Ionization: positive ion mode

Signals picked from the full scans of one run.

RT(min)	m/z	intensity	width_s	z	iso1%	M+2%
15.94	631.582	4.1e1	9	-	-	-
15.94	885.540	3.4e1	8	-	-	-
15.94	145.948	2.8e1	6	-	-	-
15.94	654.589	2.3e1	4	-	-	-
15.94	908.517	2.0e1	3	-	-	-
15.94	713.679	1.8e1	4	-	-	-
15.95	522.490	6.9e1	5	-	-	-
15.95	638.642	6.7e1	6	1	56	-
15.95	605.574	6.0e1	10	-	-	-
15.95	737.473	5.0e1	4	-	-	-
15.95	678.674	4.9e1	6	-	-	-
15.95	397.292	4.4e1	5	-	-	-
15.95	629.575	3.5e1	4	-	-	-
15.95	518.466	3.3e1	4	-	-	-
15.95	527.529	3.2e1	8	-	-	-
15.95	186.978	3.2e1	13	-	-	-
15.95	703.672	2.5e1	10	-	-	-
15.96	574.525	7.4e1	26	-	-	-
15.96	560.505	6.1e1	9	-	-	-
15.96	614.557	5.9e1	12	-	-	-
15.96	674.653	5.5e1	6	-	-	-
15.96	621.601	5.4e1	12	-	-	-
15.96	539.526	4.6e1	5	-	-	-
15.96	482.464	3.8e1	3	-	-	-
15.96	641.683	1.5e1	3	-	-	-
15.97	441.315	5.0e1	11	-	-	-
15.97	628.580	5.0e1	5	-	-	-
15.97	572.518	4.0e1	4	-	-	-
15.97	714.675	3.0e1	3	-	-	-
15.97	685.630	2.1e1	12	-	-	-
15.97	510.501	6.7e1	4	-	-	-
15.97	672.622	5.0e1	5	-	-	-
15.97	692.691	4.3e1	7	-	-	-
15.97	647.620	3.9e1	5	-	-	-
15.97	484.478	3.7e1	7	-	-	-
15.97	689.654	2.8e1	6	-	-	-
15.97	101.503	1.4e1	3	-	-	-
15.98	690.674	4.3e1	4	-	-	-
15.98	158.966	3.3e1	3	-	-	-
15.98	805.552	3.1e1	7	-	-	-
15.98	566.870	2.0e1	4	-	-	-
15.99	560.515	6.8e1	6	-	-	-
15.99	652.656	6.5e1	10	-	-	-
15.99	139.988	6.2e1	3	-	-	-
15.99	600.542	5.3e1	7	-	-	-
15.99	603.556	4.7e1	8	-	-	-
15.99	907.527	3.0e1	7	-	-	-
15.99	528.554	3.0e1	6	-	-	-
15.99	599.548	2.5e1	4	-	-	-
15.99	687.665	2.2e1	7	-	-	-
15.99	115.964	1.8e1	9	-	-	-
16.00	662.652	6.4e1	5	-	-	-
16.00	581.567	6.0e1	11	-	-	-
16.00	651.649	3.7e1	5	-	-	-
16.00	641.552	3.1e1	4	-	-	-
16.00	730.694	2.2e1	5	-	-	-
16.00	543.462	1.3e1	7	-	-	-
16.00	758.748	1.2e1	4	-	-	-
16.01	508.475	6.2e1	8	-	-	-
16.01	577.542	5.7e1	14	-	-	-
16.01	633.603	5.0e1	12	-	-	-
16.01	642.586	4.8e1	4	-	-	-
16.01	611.618	3.5e1	5	-	-	-
16.01	756.549	3.3e1	6	-	-	-
16.01	103.952	2.2e1	6	-	-	-
16.02	714.676	3.4e1	3	-	-	-
16.02	518.457	3.0e1	4	-	-	-
16.02	682.654	2.9e1	4	-	-	-
16.02	619.437	1.7e1	4	-	-	-
16.02	603.569	4.6e1	4	-	-	-
16.02	397.288	4.3e1	7	-	-	-
16.02	783.547	3.9e1	4	-	-	-
16.02	506.467	3.6e1	4	-	-	-
16.02	656.593	3.6e1	4	-	-	-
16.02	633.398	2.8e1	2	-	-	-
16.02	362.920	2.5e1	8	-	-	-
16.02	778.516	1.6e1	6	-	-	-
16.02	485.486	1.2e1	4	-	-	-
16.03	676.654	6.1e1	7	-	-	-
16.03	250.177	5.7e1	3	-	-	-
16.03	619.586	5.6e1	4	-	-	-
16.03	551.525	5.0e1	7	-	-	-
16.03	649.642	4.7e1	8	-	-	-
16.03	527.535	3.4e1	2	-	-	-
16.03	615.552	3.1e1	5	-	-	-
16.03	341.266	1.3e1	4	-	-	-
16.04	621.607	5.0e1	4	-	-	-
16.04	692.692	4.5e1	4	-	-	-
16.04	601.533	3.7e1	6	-	-	-
16.04	533.476	2.4e1	4	-	-	-
16.04	696.607	2.0e1	7	-	-	-
16.04	443.324	1.9e1	4	-	-	-
16.04	100.012	1.3e1	6	-	-	-
16.05	293.280	6.7e1	3	-	-	-
16.05	595.588	6.3e1	22	-	-	-
16.05	670.626	4.2e1	6	-	-	-
16.05	332.284	3.3e1	4	-	-	-
16.05	712.663	2.4e1	4	-	-	-
16.05	495.479	1.6e1	5	-	-	-
16.05	421.315	1.4e1	5	-	-	-
16.06	158.964	4.5e1	3	-	-	-
16.06	555.561	4.1e1	5	-	-	-
16.06	482.459	3.8e1	7	-	-	-
16.07	510.495	6.7e1	11	-	-	-
16.07	222.143	5.0e1	3	-	-	-
16.07	542.559	4.5e1	7	-	-	-
16.07	532.479	3.4e1	2	-	-	-
16.07	143.067	2.6e1	11	-	-	-
16.07	472.479	1.4e1	5	-	-	-
16.08	563.523	4.7e1	5	-	-	-
16.08	718.708	3.3e1	5	-	-	-
16.08	497.482	2.6e1	4	-	-	-
16.08	530.458	2.4e1	6	-	-	-
16.08	521.479	2.4e1	4	-	-	-
16.08	664.657	6.1e1	10	-	-	-
16.08	674.643	5.8e1	8	-	-	-
16.08	678.689	5.4e1	6	-	-	-
16.08	603.555	4.8e1	10	-	-	-
16.08	901.528	2.9e1	5	-	-	-
16.08	478.432	2.0e1	9	-	-	-
16.08	735.749	1.9e1	4	-	-	-
16.09	617.578	5.0e1	5	-	-	-
16.09	663.639	5.0e1	4	-	-	-
16.09	572.511	4.6e1	6	-	-	-
16.09	146.981	4.4e1	4	-	-	-
16.09	466.447	1.9e1	3	-	-	-
16.10	680.708	3.5e1	5	-	-	-
16.10	514.540	2.5e1	3	-	-	-
16.11	508.485	5.5e1	9	-	-	-
16.11	583.582	4.5e1	11	-	-	-
16.11	937.586	3.4e1	5	-	-	-
16.11	673.639	2.5e1	3	-	-	-
16.11	714.467	2.0e1	6	1	56	-
16.11	112.514	1.8e1	8	-	-	-
16.11	493.448	1.6e1	8	-	-	-
16.12	593.578	7.4e1	19	-	-	-
16.12	644.602	6.6e1	8	-	-	-
16.12	812.492	5.4e1	3	1	55	-
16.12	635.613	5.1e1	7	-	-	-
16.12	678.663	5.1e1	4	-	-	-
16.12	656.601	5.0e1	17	-	-	-
16.12	584.601	4.3e1	6	-	-	-
16.12	631.595	4.0e1	7	-	-	-
16.12	647.612	3.6e1	6	-	-	-
16.12	265.959	3.3e1	6	-	-	-
16.12	570.460	2.4e1	7	-	-	-
16.12	516.447	1.7e1	5	-	-	-
16.12	663.433	1.2e1	4	-	-	-
16.13	624.637	6.9e1	5	-	-	-
16.13	510.489	6.0e1	7	-	-	-
16.13	666.682	4.6e1	4	-	-	-
16.13	716.692	3.5e1	10	-	-	-
16.13	714.665	3.1e1	4	-	-	-
16.13	559.496	2.5e1	6	-	-	-
16.13	605.582	5.4e1	5	-	-	-
16.13	631.583	4.9e1	4	-	-	-
16.13	633.596	4.7e1	5	-	-	-
16.13	158.961	4.7e1	5	-	-	-
16.13	563.535	4.3e1	5	-	-	-
16.13	500.508	2.6e1	9	-	-	-
16.13	685.425	2.0e1	3	-	-	-
16.14	804.537	3.8e1	6	-	-	-
16.14	558.503	3.0e1	6	-	-	-
16.14	531.459	1.5e1	5	-	-	-
16.14	748.717	1.5e1	5	-	-	-
16.15	676.666	6.2e1	8	-	-	-
16.15	528.536	3.9e1	9	-	-	-
16.15	689.666	3.0e1	6	-	-	-
16.15	507.461	2.3e1	9	-	-	-
16.15	504.450	2.2e1	7	-	-	-
16.15	907.514	2.1e1	4	-	-	-
16.16	602.549	7.5e1	4	-	-	-
16.16	553.543	5.8e1	17	-	-	-
16.16	607.578	5.4e1	3	-	-	-
16.16	577.549	4.8e1	5	-	-	-
16.16	686.642	4.7e1	10	-	-	-
16.16	575.527	4.2e1	2	-	-	-
16.16	702.674	4.0e1	7	-	-	-
16.16	527.533	2.8e1	7	-	-	-
16.16	509.486	2.0e1	4	-	-	-
16.16	458.458	1.3e1	4	-	-	-
16.17	628.567	5.8e1	22	-	-	-
16.17	560.510	5.7e1	4	-	-	-
16.17	654.589	3.7e1	9	-	-	-
16.17	647.627	3.5e1	4	-	-	-
16.17	634.877	2.1e1	5	-	-	-
16.18	756.539	4.2e1	17	-	-	-
16.18	542.553	4.2e1	3	-	-	-
16.18	555.562	3.9e1	5	-	-	-
16.18	651.645	3.9e1	4	-	-	-
16.18	549.513	3.5e1	5	-	-	-
16.18	657.589	2.8e1	8	-	-	-
16.18	573.513	2.7e1	13	-	-	-
16.19	756.549	4.7e1	7	-	-	-
16.19	597.608	4.5e1	6	-	-	-
16.19	589.539	4.5e1	6	-	-	-
16.19	539.531	4.4e1	15	-	-	-
16.19	643.599	4.2e1	7	-	-	-
16.19	143.065	3.4e1	3	-	-	-
16.19	716.700	3.2e1	5	-	-	-
16.19	615.560	3.0e1	2	-	-	-
16.19	452.405	1.2e1	3	-	-	-
16.19	662.644	7.5e1	10	-	-	-
16.19	664.655	7.0e1	3	-	-	-
16.19	565.540	5.8e1	13	-	-	-
16.19	520.478	5.3e1	2	-	-	-
16.19	539.521	4.9e1	6	-	-	-
16.19	496.470	4.4e1	3	-	-	-
16.19	675.648	3.7e1	8	-	-	-
16.19	482.466	3.2e1	6	-	-	-
16.19	804.543	3.1e1	7	-	-	-
16.19	468.448	2.3e1	7	-	-	-
16.19	575.401	1.7e1	6	-	-	-
16.19	885.552	1.6e1	6	-	-	-
16.20	290.210	7.2e1	3	-	-	-
16.20	250.175	4.1e1	4	-	-	-
16.20	320.303	3.6e1	3	-	-	-
16.20	598.618	3.3e1	9	-	-	-
16.20	778.522	2.8e1	3	-	-	-
16.20	291.214	2.6e1	2	-	-	-
16.20	634.866	2.6e1	4	-	-	-
16.20	518.470	2.5e1	4	-	-	-
16.20	486.484	2.3e1	3	-	-	-
16.21	522.500	6.9e1	7	-	-	-
16.21	569.570	5.7e1	7	-	-	-
16.21	617.569	4.8e1	5	-	-	-
16.21	587.510	3.2e1	7	-	-	-
16.21	673.645	2.5e1	3	-	-	-
16.21	533.467	2.5e1	5	-	-	-
16.21	710.633	2.0e1	3	-	-	-
16.22	522.489	7.3e1	4	-	-	-
16.22	579.560	6.1e1	10	-	-	-
16.22	672.634	5.5e1	15	-	-	-
16.22	704.699	3.6e1	11	-	-	-
16.23	534.487	5.9e1	4	1	56	-
16.23	563.526	4.6e1	6	-	-	-
16.23	782.570	3.9e1	7	-	-	-
16.23	494.466	3.6e1	7	-	-	-
16.23	600.394	3.0e1	6	-	-	-
16.23	571.479	2.2e1	3	-	-	-
16.23	129.989	2.1e1	11	-	-	-
16.24	676.668	7.3e1	12	-	-	-
16.24	601.406	6.6e1	4	-	-	-
16.24	526.516	6.3e1	5	-	-	-
16.24	575.519	4.3e1	4	-	-	-
16.24	568.428	4.1e1	3	-	-	-
16.24	484.478	3.1e1	6	-	-	-
16.24	516.452	2.8e1	8	-	-	-
16.24	617.412	2.5e1	4	-	-	-
16.24	707.699	2.0e1	4	-	-	-
16.24	838.816	1.7e1	4	-	-	-
16.24	658.613	7.0e1	9	-	-	-
16.24	512.507	5.1e1	4	-	-	-
16.24	532.467	3.6e1	4	-	-	-
16.24	639.658	3.0e1	4	-	-	-
16.24	326.879	1.7e1	3	-	-	-
16.25	619.593	5.8e1	8	-	-	-
16.25	652.667	5.2e1	5	-	-	-
16.25	651.647	4.1e1	6	-	-	-
16.25	663.663	3.6e1	6	-	-	-
16.25	186.146	2.0e1	8	-	-	-
16.25	671.603	2.0e1	5	-	-	-
16.25	557.466	1.8e1	5	-	-	-
16.26	662.648	7.2e1	28	-	-	-
16.26	631.593	4.8e1	3	-	-	-
16.26	629.562	4.1e1	8	-	-	-
16.26	184.986	3.8e1	5	-	-	-
16.26	657.603	3.0e1	5	-	-	-
16.26	519.466	2.3e1	4	-	-	-
16.26	802.798	1.9e1	3	-	-	-
16.27	577.545	5.4e1	7	-	-	-
16.27	654.603	4.2e1	2	-	-	-
16.27	146.979	3.7e1	6	-	-	-
16.27	587.526	3.2e1	11	-	-	-
16.27	718.703	3.0e1	15	-	-	-
16.27	140.992	2.4e1	3	-	-	-
16.27	783.545	1.8e1	8	-	-	-
16.27	485.475	1.2e1	4	-	-	-
16.28	510.496	6.8e1	5	-	-	-
16.28	642.583	5.3e1	4	-	-	-
16.28	600.537	5.2e1	10	-	-	-
16.28	694.710	3.0e1	5	-	-	-
16.28	504.441	1.7e1	5	-	-	-
16.29	603.545	4.3e1	5	-	-	-
16.29	680.686	4.3e1	11	-	-	-
16.29	338.337	3.5e1	6	-	-	-
16.29	693.693	2.9e1	2	-	-	-
16.30	650.640	7.3e1	14	-	-	-
16.30	619.582	5.3e1	8	-	-	-
16.30	672.634	5.1e1	16	-	-	-
16.30	507.462	2.8e1	5	-	-	-
16.30	434.317	2.4e1	8	-	-	-
16.30	685.626	2.3e1	5	-	-	-
16.30	701.683	2.2e1	4	-	-	-
16.30	103.955	2.2e1	13	-	-	-
16.30	485.344	1.9e1	3	-	-	-
16.30	715.695	1.7e1	7	-	-	-
16.30	450.395	1.2e1	5	-	-	-
16.30	563.534	4.3e1	6	-	-	-
16.30	730.702	3.0e1	11	-	-	-
16.30	760.740	2.0e1	3	-	-	-
16.30	170.091	1.4e1	3	-	-	-
16.31	660.628	7.1e1	5	-	-	-
16.31	510.490	6.5e1	3	-	-	-
16.31	688.666	5.2e1	28	-	-	-
16.31	647.620	4.2e1	3	-	-	-
16.31	547.503	2.5e1	4	-	-	-
16.31	470.466	2.4e1	9	-	-	-
16.32	574.516	6.1e1	3	-	-	-
16.32	430.908	5.5e1	20	-	-	-
16.32	706.687	3.0e1	3	-	-	-
16.32	484.484	2.8e1	9	-	-	-
16.32	480.454	2.6e1	3	-	-	-
16.32	696.626	2.4e1	6	-	-	-
16.32	938.599	2.1e1	3	-	-	-
16.32	736.668	2.1e1	4	-	-	-
16.32	102.089	2.1e1	4	-	-	-
16.32	726.681	1.8e1	4	-	-	-
16.32	495.462	1.8e1	6	-	-	-
16.32	766.713	1.5e1	3	-	-	-
16.33	631.587	4.9e1	5	-	-	-
16.33	362.920	4.9e1	15	-	-	-
16.33	265.957	4.6e1	5	-	-	-
16.33	498.888	2.8e1	12	-	-	-
16.33	720.730	2.8e1	3	-	-	-
16.33	702.844	2.4e1	4	-	-	-
16.33	804.550	1.9e1	3	-	-	-
16.34	624.628	7.5e1	18	-	-	-
16.34	565.537	5.9e1	7	-	-	-
16.34	560.516	5.2e1	5	-	-	-
16.34	649.636	4.4e1	5	-	-	-
16.34	704.685	3.7e1	4	-	-	-
16.34	659.609	3.1e1	8	-	-	-
16.34	504.455	2.4e1	3	-	-	-
16.34	443.324	1.8e1	5	-	-	-
16.34	383.296	1.6e1	5	-	-	-
16.34	136.020	1.5e1	6	-	-	-
16.34	780.526	1.4e1	4	-	-	-
16.34	499.502	1.4e1	5	-	-	-
16.35	526.523	6.7e1	22	-	-	-
16.35	591.560	5.3e1	3	-	-	-
16.35	692.688	4.6e1	5	-	-	-
16.35	601.536	3.2e1	11	-	-	-
16.35	629.258	2.9e1	3	-	-	-
16.35	791.522	2.3e1	5	-	-	-
16.35	673.615	2.3e1	3	-	-	-
16.35	703.520	1.2e1	5	-	-	-
16.35	549.523	3.3e1	3	-	-	-
16.35	677.666	3.0e1	5	-	-	-
16.36	158.963	6.0e1	14	-	-	-
16.36	656.593	4.6e1	6	1	64	-
16.36	651.639	3.7e1	4	-	-	-
16.36	513.508	2.3e1	5	-	-	-
16.36	129.985	2.2e1	16	-	-	-
16.36	102.082	2.0e1	4	-	-	-
16.37	546.495	5.7e1	12	-	-	-
16.37	675.648	3.4e1	10	-	-	-
16.37	700.642	2.9e1	6	-	-	-
16.37	100.505	2.4e1	9	-	-	-
16.37	701.654	2.4e1	5	-	-	-
16.37	734.769	2.3e1	4	-	-	-
16.37	492.452	2.2e1	3	-	-	-
16.37	170.095	1.6e1	5	-	-	-
16.37	741.867	1.5e1	9	-	-	-
16.37	111.518	1.5e1	12	-	-	-
16.38	522.497	6.7e1	19	-	-	-
16.38	635.617	5.4e1	14	-	-	-
16.38	642.588	4.6e1	8	-	-	-
16.38	563.523	4.5e1	7	-	-	-
16.38	532.468	3.8e1	4	-	-	-
16.38	482.467	3.5e1	7	-	-	-
16.38	559.485	3.3e1	5	-	-	-
16.38	527.523	2.8e1	13	-	-	-
16.38	931.512	2.5e1	3	-	-	-
16.38	732.720	2.4e1	7	-	-	-
16.38	421.331	1.8e1	3	-	-	-
16.38	464.423	1.6e1	5	-	-	-
16.39	591.552	6.4e1	4	-	-	-
16.39	658.624	4.9e1	4	-	-	-
16.39	484.484	2.8e1	9	-	-	-
16.39	712.670	2.3e1	3	-	-	-
16.39	497.479	2.0e1	5	-	-	-
16.39	468.450	1.9e1	4	-	-	-
16.40	536.503	7.1e1	4	-	-	-
16.40	664.659	7.0e1	5	-	-	-
16.40	510.494	5.6e1	4	-	-	-
16.40	569.578	4.4e1	9	-	-	-
16.40	637.629	4.2e1	3	-	-	-
16.40	542.555	3.6e1	3	1	45	-
16.40	558.496	3.1e1	9	-	-	-
16.40	530.469	1.8e1	3	-	-	-
16.41	579.557	6.3e1	32	-	-	-
16.41	647.614	4.6e1	9	-	-	-
16.41	575.525	3.7e1	5	-	-	-
16.41	663.641	3.3e1	7	-	-	-
16.41	695.666	3.1e1	6	-	-	-
16.41	143.066	2.8e1	12	-	-	-
16.41	492.441	2.4e1	6	-	-	-
16.41	507.466	1.7e1	3	-	-	-
16.41	540.541	6.3e1	11	-	-	-
